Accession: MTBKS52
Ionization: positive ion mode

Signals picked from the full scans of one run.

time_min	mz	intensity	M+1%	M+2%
5.46	470.182	2.2e1	-	-
5.46	741.190	2.2e1	-	-
5.47	392.256	5.4e1	-	-
5.47	565.138	1.9e1	-	-
5.49	283.155	6.0e1	-	-
5.50	744.206	7.2e1	-	-
5.51	486.253	4.5e1	-	-
5.51	492.214	3.2e1	-	-
5.51	339.074	3.0e1	-	-
5.51	209.113	2.9e1	-	-
5.51	157.999	1.6e1	-	-
5.53	609.270	7.4e1	-	-
5.53	671.194	3.7e1	-	-
5.54	649.267	7.5e1	-	-
5.54	680.195	7.1e1	-	-
5.54	714.203	6.7e1	-	-
5.54	711.184	3.5e1	-	-
5.54	644.300	3.2e1	-	-
5.54	641.164	1.7e1	-	-
5.55	627.284	2.0e1	-	-
5.56	715.182	7.5e1	-	-
5.56	128.951	6.0e1	-	-
5.57	581.199	2.9e1	-	-
5.58	511.180	7.5e1	-	-
5.58	317.243	6.3e1	-	-
5.61	169.981	2.2e1	-	-
5.62	128.954	5.4e1	-	-
5.63	494.140	2.5e1	-	-
5.63	741.181	2.1e1	-	-
5.64	491.119	3.1e1	-	-
5.65	721.223	2.3e1	-	-
5.66	720.203	4.1e1	-	-
5.66	519.242	2.0e1	-	-
5.67	429.109	2.8e1	-	-
5.68	128.949	5.0e1	-	-
5.69	141.959	5.3e1	-	-
5.69	419.142	1.8e1	-	-
5.71	791.256	2.1e1	-	-
5.72	115.966	1.7e1	-	-
5.73	579.132	8.5e1	-	-
5.73	110.017	2.0e1	-	-
5.74	128.952	5.2e1	-	-
5.75	285.167	6.3e1	-	-
5.75	680.186	2.9e1	-	-
5.75	111.983	2.4e1	-	-
5.77	186.958	4.3e1	-	-
5.77	169.976	1.7e1	-	-
5.79	331.079	6.8e1	-	-
5.79	110.016	1.9e1	-	-
5.81	430.001	2.1e1	-	-
5.82	100.508	1.8e1	-	-
5.84	493.136	2.1e1	-	-
5.85	141.958	5.2e1	-	-
5.86	113.964	7.5e1	-	-
5.86	227.022	5.4e1	-	-
5.89	411.041	2.3e1	-	-
5.89	472.274	7.2e1	-	-
5.89	508.156	6.5e1	-	-
5.89	771.201	2.6e1	-	-
5.90	121.028	3.5e1	-	-
5.90	515.235	2.8e1	-	-
5.90	156.968	1.6e1	-	-
5.91	237.956	7.8e1	-	-
5.92	1429.081	2.0e1	-	-
5.94	110.016	2.2e1	-	-
5.95	717.194	2.1e1	-	-
5.96	493.126	1.6e1	-	-
5.97	186.955	5.0e1	-	-
5.98	745.199	4.4e1	-	-
5.98	685.159	2.0e1	-	-
5.99	115.962	1.9e1	-	-
6.00	211.131	5.4e1	-	-
6.02	141.961	4.2e1	-	-
6.03	113.963	7.2e1	-	-
6.04	631.167	4.4e1	-	-
6.04	171.996	1.9e1	-	-
6.05	469.111	7.4e1	-	-
6.08	570.345	2.1e1	-	-
6.09	331.082	3.7e1	-	-
6.09	115.967	2.0e1	-	-
6.10	112.015	3.6e1	-	-
6.10	527.145	2.0e1	-	-
6.11	515.115	1.7e1	-	-
6.12	689.199	7.4e1	-	-
6.12	115.962	1.9e1	-	-
6.13	141.955	4.4e1	-	-
6.14	690.186	2.6e1	-	-
6.16	669.181	2.8e1	-	-
6.16	325.114	2.2e1	-	-
6.17	186.955	4.9e1	-	-
6.18	141.959	4.7e1	-	-
6.19	171.993	1.8e1	-	-
6.19	100.510	1.7e1	-	-
6.21	115.965	1.9e1	-	-
6.22	659.200	2.2e1	-	-
6.22	110.016	2.2e1	-	-
6.23	824.344	1.7e1	-	-
6.25	112.956	1.8e1	-	-
6.28	287.054	5.3e1	-	-
6.31	269.145	2.2e1	-	-
6.32	302.257	2.4e1	-	-
6.32	156.969	1.6e1	-	-
6.33	301.250	6.8e1	-	-
6.33	714.285	5.1e1	-	-
6.33	257.224	4.5e1	-	-
6.34	515.120	3.3e1	-	-
6.36	100.507	1.7e1	-	-
6.37	448.227	1.9e1	-	-
6.37	139.985	1.8e1	-	-
6.38	447.217	7.2e1	-	-
6.38	141.959	4.1e1	-	-
6.38	171.995	1.8e1	-	-
6.38	979.288	2.6e1	-	-
6.39	761.220	7.0e1	-	-
6.39	762.242	2.0e1	-	-
6.40	600.329	1.7e1	-	-
6.40	145.929	1.6e1	-	-
6.41	255.211	2.5e1	-	-
6.44	762.206	1.7e1	-	-
6.46	729.206	4.1e1	-	-
6.47	419.092	8.6e1	-	-
6.47	141.962	4.9e1	-	-
6.47	420.106	3.4e1	-	-
6.48	115.962	2.2e1	-	-
6.49	405.118	4.9e1	-	-
6.49	156.970	2.2e1	-	-
6.50	111.982	2.5e1	-	-
6.52	112.957	2.0e1	-	-
6.53	169.976	1.9e1	-	-
6.55	699.191	3.2e1	-	-
6.55	115.965	2.3e1	-	-
6.56	186.956	5.3e1	-	-
6.60	111.978	2.1e1	-	-
6.60	112.958	1.7e1	-	-
6.61	130.966	7.6e1	-	-
6.61	315.234	4.5e1	-	-
6.61	801.288	3.1e1	-	-
6.61	711.364	1.7e1	-	-
6.63	550.304	2.3e1	-	-
6.65	169.974	1.9e1	-	-
6.66	139.986	1.7e1	-	-
6.66	226.098	1.7e1	-	-
6.66	115.967	1.7e1	-	-
6.71	186.960	5.3e1	-	-
6.73	113.964	7.5e1	-	-
6.73	111.985	2.2e1	-	-
6.75	112.956	1.7e1	-	-
6.77	159.118	1.7e1	-	-
6.77	186.956	4.9e1	-	-
6.78	921.445	5.2e1	-	-
6.78	100.506	2.5e1	-	-
6.78	435.300	2.0e1	-	-
6.79	943.425	3.3e1	-	-
6.79	325.109	2.6e1	-	-
6.79	115.962	2.3e1	-	-
6.79	922.463	1.7e1	-	-
6.80	285.166	7.8e1	-	-
6.80	813.308	3.4e1	-	-
6.81	938.478	4.6e1	36	-
6.81	111.980	2.0e1	-	-
6.81	169.972	1.8e1	-	-
6.84	110.017	2.1e1	-	-
6.84	100.505	2.0e1	-	-
6.85	315.174	1.8e1	-	-
6.86	112.015	3.9e1	-	-
6.86	139.985	1.7e1	-	-
6.89	141.956	4.4e1	-	-
6.93	169.977	2.9e1	-	-
6.94	111.983	2.7e1	-	-
6.95	128.951	7.8e1	-	-
6.95	159.968	1.7e1	-	-
6.96	112.968	2.1e1	-	-
6.97	100.507	1.9e1	-	-
6.98	599.304	6.8e1	-	-
6.99	141.959	6.1e1	-	-
7.00	557.161	3.2e1	-	-
7.00	111.986	2.9e1	-	-
7.01	171.995	1.7e1	-	-
7.02	110.017	2.7e1	-	-
7.02	169.976	2.0e1	-	-
7.04	157.999	1.6e1	-	-
7.05	714.064	3.1e1	-	-
7.05	169.979	2.4e1	-	-
7.06	330.070	4.1e1	-	-
7.07	141.960	5.8e1	-	-
7.08	333.092	3.3e1	-	-
7.10	186.957	5.6e1	-	-
7.11	549.130	3.8e1	-	-
7.11	154.992	1.7e1	-	-
7.12	112.959	1.7e1	-	-
7.14	301.068	5.4e1	-	-
7.14	645.285	2.1e1	-	-
7.15	346.259	7.3e1	-	-
7.15	367.185	6.7e1	-	-
7.15	159.114	6.6e1	-	-
7.15	177.127	6.4e1	-	-
7.15	487.339	5.6e1	-	-
7.15	603.421	5.3e1	-	-
7.15	709.373	4.5e1	-	-
7.15	133.101	4.2e1	-	-
